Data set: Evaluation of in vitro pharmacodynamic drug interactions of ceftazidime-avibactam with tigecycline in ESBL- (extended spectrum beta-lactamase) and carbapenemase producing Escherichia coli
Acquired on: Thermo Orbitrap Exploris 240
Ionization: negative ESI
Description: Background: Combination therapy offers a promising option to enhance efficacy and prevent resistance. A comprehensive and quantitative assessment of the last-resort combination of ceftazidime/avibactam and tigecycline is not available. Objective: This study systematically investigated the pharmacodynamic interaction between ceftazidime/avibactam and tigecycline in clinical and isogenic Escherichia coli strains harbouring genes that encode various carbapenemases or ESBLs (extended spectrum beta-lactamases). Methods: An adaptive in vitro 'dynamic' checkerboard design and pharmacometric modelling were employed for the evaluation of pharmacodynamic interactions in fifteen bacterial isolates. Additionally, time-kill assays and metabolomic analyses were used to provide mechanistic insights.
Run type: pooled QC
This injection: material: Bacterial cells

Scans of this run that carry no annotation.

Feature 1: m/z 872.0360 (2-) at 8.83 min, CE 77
209.006; 26 / 223.021; 78 / 283.903; 23 / 305.024; 100 / 387.030; 40 / 388.278; 23

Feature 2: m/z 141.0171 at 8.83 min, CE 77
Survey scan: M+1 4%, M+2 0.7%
59.014; 100

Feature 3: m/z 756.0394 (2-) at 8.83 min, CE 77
269.245; 97 / 1469.069; 100

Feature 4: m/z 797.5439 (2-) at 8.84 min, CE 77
223.020; 93 / 224.023; 4 / 305.023; 100 / 306.027; 6 / 387.026; 17

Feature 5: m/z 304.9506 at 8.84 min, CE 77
59.014; 100 / 141.017; 54

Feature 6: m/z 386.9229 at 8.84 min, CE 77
59.014; 86 / 141.017; 100

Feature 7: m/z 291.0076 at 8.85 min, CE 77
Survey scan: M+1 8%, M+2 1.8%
59.014; 100 / 127.002; 63 / 141.017; 32

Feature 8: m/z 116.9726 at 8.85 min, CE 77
55.012; 9 / 59.014; 100 / 75.890; 9 / 99.926; 11 / 116.973; 9

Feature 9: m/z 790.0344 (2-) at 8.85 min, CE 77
547.245; 91 / 690.114; 100

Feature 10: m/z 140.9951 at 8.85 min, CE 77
59.014; 100

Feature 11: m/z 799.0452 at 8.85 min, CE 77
141.017; 100 / 142.020; 13 / 143.021; 17 / 223.020; 13 / 224.024; 4 / 225.024; 4 / 305.022; 7 / 306.026; 3 / 307.029; 3

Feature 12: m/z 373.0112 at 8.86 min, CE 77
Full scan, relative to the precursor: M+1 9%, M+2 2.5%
59.014; 88 / 127.001; 100 / 141.017; 72

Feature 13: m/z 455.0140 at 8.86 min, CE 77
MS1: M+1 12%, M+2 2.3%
59.014; 91 / 127.001; 97 / 141.017; 100 / 209.005; 4 / 223.020; 3

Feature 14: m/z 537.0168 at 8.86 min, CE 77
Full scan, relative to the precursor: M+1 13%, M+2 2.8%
59.014; 54 / 127.001; 78 / 141.017; 100 / 209.005; 6 / 223.020; 6

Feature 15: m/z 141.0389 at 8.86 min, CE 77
59.014; 100

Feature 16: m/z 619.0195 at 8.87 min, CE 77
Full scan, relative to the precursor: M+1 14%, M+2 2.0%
127.001; 61 / 141.017; 100 / 209.004; 6 / 223.020; 6 / 291.008; 3

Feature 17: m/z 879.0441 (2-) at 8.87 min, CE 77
223.020; 73 / 305.023; 100 / 387.027; 29 / 469.029; 2

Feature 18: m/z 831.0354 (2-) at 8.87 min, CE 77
169.226; 40 / 223.018; 48 / 225.605; 46 / 305.024; 100 / 399.767; 42 / 662.446; 44 / 1305.274; 49 / 1553.427; 50

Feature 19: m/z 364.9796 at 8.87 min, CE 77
59.014; 31 / 94.056; 10 / 118.970; 100 / 122.136; 10

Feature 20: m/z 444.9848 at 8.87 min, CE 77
59.014; 16 / 93.017; 3 / 116.973; 100 / 141.017; 15 / 184.775; 3 / 187.866; 3

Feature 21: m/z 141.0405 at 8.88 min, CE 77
59.014; 100

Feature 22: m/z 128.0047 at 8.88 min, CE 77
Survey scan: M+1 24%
44.998; 100 / 45.994; 41 / 46.002; 61 / 59.014; 35 / 60.017; 59 / 90.044; 5

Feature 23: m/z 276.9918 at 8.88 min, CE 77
51.900; 31 / 59.014; 100 / 112.986; 46 / 127.002; 86 / 262.768; 33

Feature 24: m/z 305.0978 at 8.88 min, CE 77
59.014; 100 / 141.017; 53

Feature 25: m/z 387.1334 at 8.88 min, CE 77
59.014; 88 / 141.017; 100

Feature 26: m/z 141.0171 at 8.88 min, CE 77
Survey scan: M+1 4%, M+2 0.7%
59.014; 100

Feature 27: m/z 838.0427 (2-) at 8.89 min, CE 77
223.020; 68 / 273.963; 19 / 276.368; 19 / 283.621; 18 / 305.025; 100 / 387.027; 44 / 567.119; 23 / 1556.577; 24

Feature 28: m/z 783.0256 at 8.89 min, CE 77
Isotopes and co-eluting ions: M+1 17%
127.001; 42 / 141.017; 100 / 209.005; 8 / 223.020; 11 / 291.008; 6 / 305.023; 8

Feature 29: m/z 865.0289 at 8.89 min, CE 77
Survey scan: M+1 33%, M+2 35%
127.001; 39 / 141.017; 100 / 209.005; 6 / 223.020; 16 / 291.008; 10 / 305.023; 14 / 373.011; 3

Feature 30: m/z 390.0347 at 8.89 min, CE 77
59.014; 100 / 60.017; 26 / 61.988; 92 / 141.017; 45 / 142.021; 30 / 143.022; 29 / 143.992; 24 / 144.025; 29 / 284.025; 16 / 328.345; 15

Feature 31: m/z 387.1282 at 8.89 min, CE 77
59.014; 87 / 141.017; 100

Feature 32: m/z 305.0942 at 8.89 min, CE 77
59.014; 100 / 141.017; 52

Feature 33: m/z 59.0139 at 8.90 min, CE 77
59.014; 100

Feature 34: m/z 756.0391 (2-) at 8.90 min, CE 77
348.893; 98 / 554.749; 100

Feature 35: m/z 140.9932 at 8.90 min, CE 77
59.014; 100

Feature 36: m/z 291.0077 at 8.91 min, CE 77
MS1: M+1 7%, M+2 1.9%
59.014; 100 / 127.002; 66 / 141.017; 30

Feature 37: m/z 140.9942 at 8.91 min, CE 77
59.014; 100

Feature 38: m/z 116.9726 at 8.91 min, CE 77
59.014; 100 / 70.943; 13 / 87.876; 13 / 116.973; 16

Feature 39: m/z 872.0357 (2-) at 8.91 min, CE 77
223.020; 83 / 259.633; 34 / 304.107; 34 / 305.024; 100 / 311.491; 34 / 387.026; 40 / 1689.542; 45

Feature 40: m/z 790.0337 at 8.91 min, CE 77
114.771; 37 / 141.017; 100 / 327.782; 40 / 445.732; 41

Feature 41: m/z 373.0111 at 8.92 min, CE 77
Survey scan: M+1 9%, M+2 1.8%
59.014; 98 / 127.001; 100 / 141.017; 76

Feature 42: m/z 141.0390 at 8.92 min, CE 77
59.014; 100

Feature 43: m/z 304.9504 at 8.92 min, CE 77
59.014; 100 / 141.017; 54

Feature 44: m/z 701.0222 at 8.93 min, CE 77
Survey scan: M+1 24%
127.001; 54 / 141.017; 100 / 209.004; 7 / 223.020; 10 / 291.007; 4 / 305.024; 4

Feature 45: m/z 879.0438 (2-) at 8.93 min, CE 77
223.020; 73 / 305.023; 100 / 387.026; 30 / 469.029; 2

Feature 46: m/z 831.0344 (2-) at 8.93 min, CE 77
174.050; 75 / 223.022; 100 / 255.280; 69 / 289.013; 69 / 305.020; 87 / 933.735; 75 / 1036.791; 73

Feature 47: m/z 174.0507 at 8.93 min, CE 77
59.014; 10 / 92.048; 100

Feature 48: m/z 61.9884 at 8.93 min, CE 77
45.994; 10 / 56.021; 1 / 61.988; 100

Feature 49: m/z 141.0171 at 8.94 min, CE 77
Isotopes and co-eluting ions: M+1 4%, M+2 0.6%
59.014; 100

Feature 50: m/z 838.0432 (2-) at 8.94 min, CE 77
223.020; 39 / 305.024; 100 / 384.947; 25 / 1050.278; 27 / 1450.836; 29

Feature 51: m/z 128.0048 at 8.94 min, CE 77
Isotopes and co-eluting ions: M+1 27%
44.998; 100 / 45.993; 32 / 46.002; 72 / 58.083; 5 / 59.014; 31 / 60.017; 48

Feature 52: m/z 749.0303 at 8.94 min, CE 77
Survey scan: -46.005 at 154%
95.953; 37 / 141.017; 100 / 174.051; 91 / 260.003; 35

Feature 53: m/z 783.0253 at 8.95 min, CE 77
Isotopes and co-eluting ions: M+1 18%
127.001; 45 / 141.017; 100 / 209.005; 6 / 223.020; 13 / 291.008; 6 / 305.023; 7

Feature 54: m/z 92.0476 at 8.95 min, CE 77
42.662; 2 / 53.942; 3 / 59.955; 2 / 92.048; 100

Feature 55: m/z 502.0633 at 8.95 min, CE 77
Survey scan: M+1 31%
59.014; 61 / 92.048; 100 / 121.163; 4 / 141.017; 49 / 174.051; 68 / 201.092; 4

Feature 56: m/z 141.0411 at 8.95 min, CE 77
59.014; 100

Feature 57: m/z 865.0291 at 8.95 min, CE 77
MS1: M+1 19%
127.001; 41 / 141.017; 100 / 209.005; 6 / 223.020; 15 / 291.008; 9 / 305.023; 9 / 373.009; 2

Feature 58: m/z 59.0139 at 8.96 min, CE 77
59.014; 100

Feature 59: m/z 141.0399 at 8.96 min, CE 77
59.014; 100

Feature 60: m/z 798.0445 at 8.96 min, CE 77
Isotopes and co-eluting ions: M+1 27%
141.017; 100 / 142.020; 22 / 223.020; 11 / 224.023; 4 / 305.023; 6 / 306.028; 4

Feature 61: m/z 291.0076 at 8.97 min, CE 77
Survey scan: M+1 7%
59.014; 100 / 127.002; 63 / 141.017; 27

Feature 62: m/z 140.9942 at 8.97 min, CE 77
59.014; 100

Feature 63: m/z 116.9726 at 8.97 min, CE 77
44.040; 13 / 56.032; 15 / 59.014; 100 / 99.926; 19 / 115.063; 14
